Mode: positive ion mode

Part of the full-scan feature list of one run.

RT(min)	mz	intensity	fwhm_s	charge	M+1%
4.13	185.983	1.1e1	4	-	-
4.14	111.985	1.1e1	3	-	-
4.14	128.958	3.1e1	23	-	-
4.14	115.970	1.2e1	4	-	-
4.14	659.122	1.2e1	5	-	-
4.14	145.929	7.4e0	3	-	-
4.15	1183.222	3.3e1	4	-	-
4.15	664.077	3.1e1	6	-	-
4.15	310.049	1.9e1	3	-	-
4.15	158.002	1.0e1	5	-	-
4.16	548.167	3.3e1	5	-	-
4.16	1182.199	3.1e1	5	-	-
4.16	158.012	1.4e1	5	-	-
4.16	667.078	1.2e1	4	-	-
4.17	330.557	2.1e1	5	-	-
4.17	567.524	1.7e1	4	-	-
4.19	100.508	8.1e0	3	-	-
4.21	155.007	2.9e1	10	-	-
4.21	177.063	1.5e1	3	-	-
4.21	617.149	1.5e1	2	-	-
4.21	581.156	1.4e1	9	-	-
4.21	143.967	8.3e0	6	-	-
4.22	128.959	3.3e1	10	-	-
4.22	112.017	1.3e1	4	-	-
4.24	130.974	3.0e1	5	-	-
4.26	201.017	1.6e1	9	-	-
4.27	156.002	5.1e0	5	-	-
4.28	651.094	4.5e1	4	-	-
4.29	102.096	2.5e1	6	-	-
4.29	317.067	1.2e1	6	-	-
4.29	158.005	9.5e0	5	-	-
4.30	530.055	1.8e1	4	-	-
4.30	100.509	8.0e0	4	-	-
4.32	694.070	1.2e1	2	-	-
4.32	114.976	1.2e1	7	-	-
4.34	169.982	1.0e1	4	-	-
4.35	112.018	1.4e1	5	-	-
4.35	130.975	2.4e1	8	-	-
4.37	110.021	1.6e1	6	-	-
4.37	239.134	1.1e1	3	-	-
4.38	337.068	2.2e1	3	-	-
4.38	111.983	1.2e1	5	-	-
4.40	1051.212	1.5e1	2	-	-
4.40	143.974	6.3e0	5	-	-
4.41	1926.436	4.2e1	4	-	-
4.41	340.053	3.2e1	4	-	-
4.41	1465.290	1.4e1	4	-	-
4.41	802.198	1.3e1	3	-	-
4.41	182.977	9.9e0	6	-	-
4.42	559.067	2.5e1	5	-	-
4.42	663.142	1.9e1	6	1	53
4.42	991.165	1.3e1	3	-	-
4.43	990.688	2.1e1	3	-	-
4.43	560.058	1.3e1	3	-	-
4.43	678.604	1.2e1	5	-	-
4.43	518.222	1.0e1	4	-	-
4.43	726.099	7.1e0	4	-	-
4.44	339.074	1.2e1	8	-	-
4.45	158.010	1.0e1	5	-	-
4.46	537.234	1.0e1	5	-	-
4.47	102.094	2.7e1	14	-	-
4.47	169.987	8.8e0	3	-	-
4.47	449.120	5.1e0	6	-	-
4.48	128.957	4.3e1	9	-	-
4.48	155.008	2.9e1	6	-	-
4.49	496.226	1.4e1	4	-	-
4.49	110.019	1.3e1	4	-	-
4.49	107.072	5.1e0	5	-	-
4.51	201.012	1.8e1	7	-	-
4.52	126.967	5.1e0	6	-	-
4.53	115.966	8.1e0	4	-	-
4.54	279.183	3.8e1	4	-	-
4.55	102.097	2.9e1	10	-	-
4.55	171.994	5.1e0	9	-	-
4.56	130.015	6.1e0	9	-	-
4.57	155.002	3.2e1	4	-	-
4.57	185.989	1.4e1	6	-	-
4.57	100.513	1.3e1	7	-	-
4.57	111.527	7.1e0	5	-	-
4.58	632.346	9.1e0	4	-	-
4.59	580.176	3.7e1	4	-	-
4.60	143.120	5.5e0	6	-	-
4.61	241.892	9.1e0	5	-	-
4.62	115.973	1.6e1	4	-	-
4.63	143.964	1.2e1	4	-	-
4.64	155.006	3.4e1	8	-	-
4.64	100.517	9.1e0	5	-	-
4.65	595.178	4.5e1	7	-	-
4.65	670.176	3.4e1	2	-	-
4.65	112.021	2.0e1	4	-	-
4.65	359.158	1.7e1	3	-	-
4.66	323.137	4.1e1	3	-	-
4.66	358.148	2.9e1	4	-	-
4.67	185.985	1.3e1	3	-	-
4.67	114.977	1.1e1	4	-	-
4.68	169.984	1.2e1	10	-	-
4.68	107.069	7.8e0	4	-	-
4.69	100.014	5.1e0	4	-	-
4.70	540.251	8.1e0	4	-	-
4.73	110.020	1.2e1	9	-	-
4.74	287.066	3.1e1	3	-	-
4.74	139.965	6.1e0	7	-	-
4.74	155.009	2.5e1	3	-	-
4.74	201.012	2.0e1	7	-	-
4.74	159.969	8.1e0	4	-	-
4.75	877.264	1.4e1	3	-	-
4.76	100.513	1.1e1	4	-	-
4.77	102.097	1.9e1	4	-	-
4.77	139.993	6.1e0	4	-	-
4.78	128.956	3.5e1	6	-	-
4.78	577.158	2.5e1	8	-	-
4.79	130.971	3.2e1	4	-	-
4.79	596.185	1.3e1	5	-	-
4.80	130.973	3.6e1	23	-	-
4.80	172.001	6.3e0	5	-	-
4.81	155.006	3.2e1	10	-	-
4.82	143.960	8.1e0	5	-	-
4.84	805.543	2.6e1	4	-	-
4.84	900.143	1.6e1	3	-	-
4.84	859.149	1.6e1	3	-	-
4.85	428.084	4.4e1	3	-	-
4.85	839.187	2.3e1	3	-	-
4.85	829.193	2.1e1	3	-	-
4.85	834.223	1.7e1	3	-	-
4.85	209.158	1.5e1	4	-	-
4.85	427.584	1.4e1	3	-	-
4.85	111.989	1.4e1	3	-	-
4.85	681.110	1.0e1	4	-	-
4.85	827.680	4.3e1	3	-	-
4.85	817.257	1.2e1	5	-	-
4.85	1573.449	1.2e1	3	-	-
4.86	813.172	4.0e1	2	-	-
4.86	624.283	2.9e1	7	-	-
4.86	809.172	1.6e1	5	-	-
4.87	1625.395	2.7e1	4	-	-
4.87	785.188	1.4e1	4	-	-
4.88	186.964	2.5e1	3	-	-
4.88	413.076	2.3e1	4	2	43
4.88	420.085	7.1e0	5	-	-
4.89	787.219	9.1e0	5	-	-
4.89	359.180	4.1e0	4	-	-
4.90	625.191	3.0e1	4	-	-
4.90	577.163	2.9e1	6	-	-
4.90	509.137	2.6e1	2	-	-
4.90	112.022	1.8e1	5	-	-
4.92	158.008	1.2e1	4	-	-
4.93	596.171	1.2e1	8	-	-
4.95	145.936	9.7e0	5	-	-
4.96	580.187	3.8e1	3	-	-
4.96	567.175	3.5e1	4	-	-
4.96	595.188	2.8e1	2	-	-
4.96	355.122	2.6e1	4	-	-
4.96	273.173	1.4e1	5	-	-
4.96	110.019	1.4e1	4	-	-
4.96	495.136	1.2e1	5	-	-
4.96	569.186	9.1e0	4	-	-
4.97	594.278	2.9e1	5	-	-
4.97	624.285	1.9e1	4	-	-
4.97	115.967	1.5e1	18	-	-
4.97	111.976	1.2e1	3	-	-
4.98	595.179	3.1e1	6	-	-
4.98	183.203	1.5e1	4	-	-
4.98	992.267	6.1e0	4	-	-
4.99	102.095	2.3e1	13	-	-
5.00	169.984	1.3e1	5	-	-
5.01	594.290	3.9e1	7	-	-
5.01	182.984	2.1e1	5	-	-
5.01	671.196	3.9e1	4	-	-
5.02	189.096	1.7e1	3	-	-
5.02	139.026	7.1e0	8	-	-
5.02	112.522	5.1e0	6	-	-
5.03	100.509	9.1e0	4	-	-
5.04	201.017	2.4e1	8	-	-
5.04	569.828	2.0e1	3	-	-
5.06	185.989	1.5e1	7	-	-
5.06	570.318	1.1e1	4	-	-
5.07	102.095	2.1e1	9	-	-
5.09	128.958	4.3e1	22	-	-
5.09	143.965	9.5e0	6	-	-
5.10	102.034	5.2e0	5	-	-
5.11	126.959	7.1e0	5	-	-
5.11	171.994	6.1e0	4	-	-
5.12	183.999	5.1e0	3	-	-
5.12	186.962	2.6e1	8	-	-
5.12	358.281	1.5e1	2	-	-
5.13	393.223	1.4e1	3	-	-
5.14	787.215	2.2e1	3	-	-
5.14	115.969	1.7e1	5	-	-
5.14	159.976	1.1e1	3	-	-
5.16	182.992	1.9e1	6	-	-
5.16	185.993	1.6e1	7	-	-
5.16	155.991	4.5e0	3	-	-
5.17	155.005	3.9e1	12	-	-
5.17	102.097	2.4e1	11	-	-
5.17	156.966	5.1e0	5	-	-
5.18	799.194	1.6e1	5	1	75
5.18	111.989	1.4e1	6	-	-
5.18	241.893	9.5e0	3	-	-
5.18	774.227	8.1e0	4	-	-
5.18	594.283	2.4e1	2	-	-
5.18	112.022	1.8e1	6	-	-
5.18	520.220	7.3e0	4	-	-
5.18	113.014	4.2e0	5	-	-
5.20	100.512	1.2e1	7	-	-
5.20	117.967	6.1e0	3	-	-
5.22	786.211	9.4e0	5	-	-
5.23	105.039	2.1e1	3	-	-
5.23	139.964	7.1e0	4	-	-
5.23	155.010	3.2e1	6	-	-
5.25	128.956	4.2e1	7	-	-
5.25	145.975	6.1e0	6	-	-
5.26	110.022	1.4e1	11	-	-
5.27	401.174	1.7e1	3	-	-
5.27	341.120	8.4e0	4	-	-
5.28	633.092	2.1e1	2	-	-
5.28	589.098	2.6e1	4	-	-
5.28	121.128	6.1e0	5	-	-
5.29	1040.214	3.6e1	3	-	-
5.29	509.130	1.4e1	2	-	-
5.29	1042.205	9.7e0	3	-	-
5.30	590.070	2.0e1	3	-	-
5.30	111.989	1.1e1	7	-	-
5.31	522.263	2.6e1	3	-	-
5.31	497.146	1.7e1	4	-	-
5.31	114.971	9.8e0	6	-	-
5.32	1008.180	4.1e1	3	-	-
5.32	301.080	2.7e1	3	-	-
5.33	182.992	2.3e1	5	-	-
5.34	145.970	5.1e0	3	-	-
5.34	393.201	3.1e1	3	-	-
5.34	100.514	1.0e1	5	-	-
5.36	715.214	7.1e0	6	-	-
5.37	149.954	7.1e0	4	-	-
5.38	102.095	2.3e1	3	-	-
5.39	128.959	3.9e1	14	-	-
5.39	159.976	8.6e0	4	-	-
5.39	115.968	1.4e1	4	-	-
5.40	185.118	8.1e0	3	-	-
5.41	112.960	5.1e0	10	-	-
5.43	159.972	1.1e1	5	-	-
5.43	111.523	7.1e0	7	-	-
5.45	685.193	1.1e1	3	-	-
5.46	659.210	4.4e1	4	-	-
5.46	719.214	2.7e1	4	-	-
5.48	102.017	7.1e0	3	-	-
5.49	112.021	2.5e1	14	-	-
5.49	186.965	2.4e1	6	-	-
5.49	143.965	1.2e1	4	-	-
5.49	139.968	1.1e1	6	-	-
5.49	117.969	7.3e0	4	-	-
5.50	744.224	2.1e1	4	-	-
5.50	169.985	1.6e1	4	-	-
5.50	117.946	8.1e0	5	-	-
5.51	155.982	5.1e0	5	-	-
5.52	691.235	3.3e1	3	-	-
5.52	745.217	2.6e1	4	-	-
5.52	110.022	1.7e1	17	-	-
5.52	112.961	9.1e0	3	-	-
5.53	155.005	3.5e1	9	-	-
5.53	754.271	2.4e1	4	-	-
5.53	963.284	1.3e1	2	-	-
5.54	715.202	2.8e1	4	-	-
5.58	100.511	1.6e1	5	-	-
5.58	114.977	1.1e1	6	-	-
5.59	271.200	1.2e1	3	-	-
5.60	128.955	3.3e1	6	-	-
5.60	771.239	9.1e0	5	-	-
5.60	241.887	9.1e0	5	-	-
5.61	102.095	2.9e1	15	-	-
5.61	468.255	1.6e1	5	-	-
5.61	159.971	1.1e1	7	-	-
5.61	117.939	4.5e0	4	-	-
5.63	719.221	4.1e1	4	-	-
5.64	112.961	1.1e1	4	-	-
5.66	186.967	3.4e1	8	-	-
5.66	201.011	2.5e1	4	-	-
5.66	111.985	1.3e1	5	-	-
5.66	111.526	6.1e0	5	-	-
5.67	209.094	8.1e0	4	-	-
5.67	102.016	6.1e0	3	-	-
5.68	115.967	1.0e1	3	-	-
5.71	156.965	7.1e0	4	-	-
5.72	741.200	2.0e1	5	-	-
5.72	158.008	1.3e1	3	-	-
5.74	773.239	1.0e1	4	-	-
5.75	185.987	1.7e1	8	-	-
5.76	130.013	6.1e0	4	-	-
5.76	184.983	5.2e0	5	-	-
5.77	110.025	1.5e1	3	-	-
5.78	159.972	1.1e1	4	-	-
5.78	100.507	9.1e0	4	-	-
5.79	182.988	3.0e1	3	-	-
5.79	158.007	1.2e1	3	-	-
5.80	579.146	2.5e1	8	-	-
5.83	112.966	9.6e0	4	-	-
5.83	111.986	1.8e1	7	-	-
5.84	142.972	9.1e0	4	-	-
5.85	210.031	1.1e1	3	-	-
5.87	155.006	3.9e1	23	-	-
5.87	156.973	5.1e0	5	-	-
5.89	237.962	2.5e1	4	-	-
5.89	158.014	9.1e0	4	-	-
5.90	117.934	7.0e0	5	-	-
5.91	186.958	2.7e1	6	-	-
5.91	689.214	1.4e1	6	-	-
5.91	121.031	1.0e1	5	-	-
5.91	111.523	8.2e0	8	-	-
5.92	114.975	1.1e1	12	-	-
5.93	201.022	1.9e1	7	-	-
5.94	128.959	4.3e1	16	-	-
5.94	358.154	1.8e1	4	-	-
5.94	158.011	1.6e1	4	-	-
5.94	112.969	1.5e1	7	-	-
5.94	102.023	8.1e0	4	-	-
5.94	149.958	5.1e0	5	-	-
5.95	128.955	3.1e1	5	-	-
5.95	156.968	6.1e0	5	-	-
5.96	169.980	9.1e0	6	-	-
5.96	717.198	8.1e0	4	-	-
5.96	137.999	6.1e0	4	-	-
5.99	115.967	1.2e1	5	-	-
6.00	100.513	1.7e1	17	-	-
6.00	100.014	6.1e0	12	-	-
6.01	130.974	3.8e1	3	-	-
6.03	699.201	4.4e1	4	-	-
6.03	128.960	3.7e1	3	-	-
6.03	599.131	6.0e0	6	-	-
6.05	775.220	2.0e1	5	-	-
6.06	158.006	1.2e1	5	-	-
6.07	142.969	1.1e1	5	-	-
6.10	111.987	1.4e1	13	-	-
6.10	111.519	8.8e0	3	-	-
6.11	130.972	3.7e1	11	-	-
6.11	127.971	6.1e0	4	-	-
6.11	145.932	5.3e0	5	-	-
6.11	102.095	2.9e1	19	-	-
6.11	143.963	9.1e0	4	-	-
6.12	114.979	1.1e1	7	-	-
6.12	140.964	8.1e0	3	-	-
6.15	185.992	2.1e1	4	-	-
6.15	111.990	1.6e1	4	-	-
6.16	130.012	6.1e0	5	-	-
6.16	110.021	1.7e1	4	-	-
6.17	208.950	5.1e0	3	-	-
6.19	139.995	1.2e1	5	-	-
6.21	201.015	3.2e1	8	-	-
6.21	182.992	2.3e1	4	-	-
6.22	112.966	9.1e0	5	-	-
6.22	660.247	5.5e0	4	-	-
6.22	142.965	1.1e1	5	-	-
6.22	171.997	9.0e0	5	-	-
6.22	107.078	6.1e0	8	-	-
6.23	186.966	2.9e1	3	-	-
6.23	643.166	8.2e0	3	-	-
6.23	115.080	6.4e0	5	-	-
6.24	117.966	8.1e0	3	-	-
6.25	115.970	1.8e1	9	-	-
6.27	316.169	1.2e1	6	-	-
6.27	113.027	5.1e0	3	-	-
6.27	186.960	3.2e1	5	-	-
6.27	182.996	2.3e1	6	-	-
6.27	142.969	1.4e1	5	-	-
6.30	165.987	7.5e0	2	-	-
6.31	155.005	3.7e1	19	-	-
6.31	430.143	2.3e1	6	-	-
6.31	161.139	1.6e1	4	-	-
6.31	169.983	1.4e1	10	-	-
6.31	143.966	8.5e0	3	-	-
6.32	115.968	1.3e1	4	-	-
6.32	184.987	1.0e1	6	-	-
6.34	112.977	9.1e0	6	-	-
6.36	115.971	1.7e1	14	-	-
6.37	127.970	6.1e0	10	-	-
6.38	186.965	2.8e1	4	-	-
6.38	185.988	1.1e1	3	-	-
6.38	114.971	7.1e0	6	-	-
6.38	547.291	2.7e1	3	-	-
6.38	100.511	1.4e1	17	-	-
6.38	142.965	9.6e0	7	-	-
6.39	102.098	2.7e1	10	-	-
6.39	112.523	5.1e0	9	-	-
6.41	165.989	5.1e0	4	-	-
6.42	112.957	7.1e0	4	-	-
6.44	102.096	2.8e1	7	1	7
6.45	128.957	4.4e1	12	-	-
6.45	143.970	1.0e1	8	-	-
6.46	166.090	5.1e0	4	-	-
6.47	114.972	1.0e1	4	-	-
6.47	405.126	9.1e0	3	-	-
6.49	113.024	7.3e0	4	-	-
6.49	258.893	8.1e0	4	-	-
6.49	102.013	6.8e0	5	-	-
6.49	117.970	6.3e0	3	-	-
6.49	102.033	4.3e0	4	-	-
6.50	420.089	5.1e0	3	-	-
6.51	130.018	1.1e1	6	-	-
6.51	269.146	6.1e0	4	-	-
6.54	112.020	3.0e1	22	-	-
6.54	158.002	9.5e0	7	-	-
6.54	142.993	5.1e0	3	-	-
